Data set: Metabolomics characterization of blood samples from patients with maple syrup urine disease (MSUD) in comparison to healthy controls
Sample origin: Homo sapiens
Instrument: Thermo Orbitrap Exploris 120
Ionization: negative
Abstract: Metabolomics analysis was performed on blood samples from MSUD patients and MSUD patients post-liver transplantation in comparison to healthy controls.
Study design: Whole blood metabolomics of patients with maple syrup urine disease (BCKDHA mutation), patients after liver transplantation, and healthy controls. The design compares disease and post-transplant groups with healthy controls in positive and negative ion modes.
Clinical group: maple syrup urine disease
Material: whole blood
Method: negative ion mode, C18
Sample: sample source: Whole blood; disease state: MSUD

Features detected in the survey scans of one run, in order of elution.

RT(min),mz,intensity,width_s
3.59,345.282,5.6e4,10
3.59,707.595,5.5e4,2
3.59,728.560,5.1e4,4
3.59,248.973,4.0e4,3
3.59,123.902,9.8e4,15
3.59,850.561,7.2e4,3
3.59,181.072,5.8e4,18
3.59,864.576,2.1e5,5
3.59,720.469,4.8e4,4
3.59,622.542,4.7e4,2
3.59,891.570,4.3e4,5
3.60,599.501,1.5e5,6
3.60,174.002,1.3e5,6
3.60,745.551,4.8e4,4
3.60,317.251,4.1e4,4
3.60,115.921,7.6e5,42
3.60,161.063,1.4e5,8
3.60,719.535,9.2e4,5
3.60,861.546,8.9e4,5
3.60,668.457,7.9e4,4
3.60,360.261,4.1e4,2
3.60,131.948,4.1e4,9
3.61,101.934,4.8e5,18
3.61,114.024,7.2e4,4
3.61,144.923,6.4e4,16
3.61,710.477,5.0e4,6
3.61,98.939,2.3e5,23
3.61,143.991,1.3e5,15
3.61,361.258,7.2e4,4
3.61,147.947,6.8e4,10
3.61,113.926,4.6e4,15
3.61,388.293,4.6e4,3
3.62,115.021,2.2e5,5
3.62,205.014,2.1e5,3
3.62,860.543,1.5e5,5
3.62,125.900,4.6e4,5
3.62,133.031,2.8e5,4
3.62,165.038,2.0e5,2
3.62,204.018,1.5e5,2
3.62,177.038,1.0e5,4
3.62,116.921,1.0e5,14
3.62,132.035,8.2e4,4
3.62,114.949,6.0e4,7
3.62,99.926,5.7e4,12
3.63,161.914,2.3e5,5
3.63,118.037,1.9e5,6
3.63,151.023,1.8e5,4
3.63,164.042,9.1e4,1
3.63,158.012,8.3e4,3
3.63,221.026,7.7e4,2
3.63,176.042,5.9e4,4
3.63,175.951,5.4e4,8
3.63,201.042,2.1e5,4
3.63,179.015,1.4e5,3
3.63,216.054,1.2e5,4
3.63,156.945,1.1e5,4
3.63,178.018,1.0e5,5
3.63,191.035,6.4e4,2
3.63,290.052,5.2e4,3
3.63,152.986,4.8e4,7
3.63,173.024,4.1e4,3
3.63,174.951,5.0e5,10
3.63,247.042,2.2e5,4
3.63,173.955,1.2e5,9
3.63,114.936,9.4e4,4
3.63,215.922,6.2e4,3
3.63,132.923,5.2e4,5
3.63,190.038,4.9e4,2
3.64,119.033,4.4e5,6
3.64,195.027,2.4e5,4
3.64,246.045,2.2e5,3
3.64,190.075,1.8e5,3
3.64,244.955,1.1e5,4
3.64,164.042,9.5e4,4
3.64,87.009,7.0e4,6
3.64,189.019,6.5e4,4
3.64,243.899,6.2e4,2
3.64,215.042,5.9e4,4
3.64,188.023,5.2e4,4
3.64,287.038,4.8e4,3
3.64,318.068,4.7e4,3
3.64,189.079,4.3e4,4
3.64,305.049,4.8e5,3
3.64,216.038,4.7e5,4
3.64,177.055,2.8e5,3
3.64,194.030,2.4e5,4
3.64,191.071,2.3e5,4
3.64,304.052,2.0e5,3
3.64,320.061,1.2e5,3
3.64,259.049,1.0e5,4
3.64,220.035,8.4e4,4
3.64,205.942,6.3e4,20
3.64,141.929,4.3e4,8
3.65,276.054,4.5e5,4
3.65,307.041,3.7e5,3
3.65,103.024,3.0e5,6
3.65,142.925,1.8e5,11
3.65,176.020,1.7e5,5
3.65,193.031,1.1e5,5
3.65,205.050,1.1e5,4
3.65,150.023,1.1e5,7
3.65,144.033,1.0e5,3
3.65,193.034,9.1e4,4
3.65,204.054,9.0e4,4
3.65,192.035,8.6e4,5
3.65,121.031,8.0e4,7
3.65,245.049,7.8e4,4
3.65,243.958,6.9e4,4
3.65,288.034,6.5e4,3
3.65,107.021,6.0e4,6
3.65,230.939,5.6e4,5
3.65,229.943,4.2e4,3
3.65,306.045,6.4e5,3
3.65,260.045,5.3e5,3
3.65,277.050,2.8e5,4
3.65,275.057,2.7e5,4
3.65,165.038,2.1e5,5
3.65,177.016,1.7e5,4
3.65,145.029,1.5e5,10
3.65,282.856,1.1e5,2
3.65,238.037,8.3e4,4
3.65,321.057,7.7e4,4
3.65,162.934,7.1e4,9
3.65,158.049,7.1e4,4
3.65,364.859,6.9e4,2
3.65,264.042,6.8e4,4
3.65,303.056,6.1e4,3
3.65,237.041,4.6e4,3
3.65,291.049,4.0e4,4
3.66,96.960,6.6e5,1
3.66,220.027,6.5e5,4
3.66,204.942,5.1e5,22
3.66,264.034,1.9e5,3
3.66,176.059,1.8e5,4
3.66,265.030,1.3e5,3
3.66,234.042,1.1e5,4
3.66,274.061,9.0e4,4
3.66,208.046,7.0e4,5
3.66,197.022,5.8e4,4
3.66,298.830,5.4e4,2
3.66,221.023,5.3e5,4
3.66,260.874,4.4e5,3
3.66,231.050,2.8e5,6
3.66,203.946,2.4e5,21
3.66,117.019,1.6e5,5
3.66,151.020,1.4e5,6
3.66,468.239,1.1e5,4
3.66,319.064,9.7e4,3
3.66,153.016,7.8e4,5
3.66,209.042,5.8e4,6
3.66,345.851,5.2e4,4
3.66,112.937,4.4e4,2
3.66,308.041,4.3e4,3
3.67,174.024,7.4e5,3
3.67,380.823,1.6e5,2
3.67,402.805,9.2e4,2
3.67,481.247,7.6e4,4
3.67,342.877,7.0e4,4
3.67,178.963,6.6e4,3
3.67,196.025,6.4e4,23
3.67,522.755,5.1e4,2
3.67,396.797,4.9e4,2
3.67,424.787,4.9e4,2
3.67,285.923,4.3e4,4
3.67,245.066,4.1e4,6
3.67,232.047,5.4e5,6
3.67,233.043,4.1e5,6
3.67,482.255,3.2e5,4
3.67,188.040,3.1e5,5
3.67,380.257,2.4e5,4
3.67,181.938,1.1e5,4
3.67,235.039,9.6e4,4
3.67,207.047,9.5e4,5
3.67,196.885,9.0e4,3
3.67,276.848,7.5e4,4
3.67,246.062,7.4e4,4
3.67,230.054,7.3e4,6
3.67,336.859,6.8e4,2
3.67,500.772,6.7e4,2
3.67,364.951,6.0e4,4
3.67,132.030,4.7e4,5
3.68,378.242,5.4e5,4
3.68,216.909,3.1e5,2
3.68,358.841,1.5e5,2
3.68,217.018,1.5e5,4
3.68,194.928,1.3e5,2
3.68,376.226,7.9e4,3
3.68,581.288,6.7e4,4
3.68,152.019,5.8e4,4
3.68,456.239,5.7e4,5
3.68,478.791,4.6e4,2
3.68,98.956,4.4e4,3
3.68,460.245,4.1e4,5
3.68,219.010,4.3e5,4
3.68,173.028,3.1e5,5
3.68,200.945,2.0e5,4
3.68,282.948,1.6e5,4
3.68,147.030,6.7e4,4
3.68,470.255,5.7e4,3
3.68,186.929,4.1e4,4
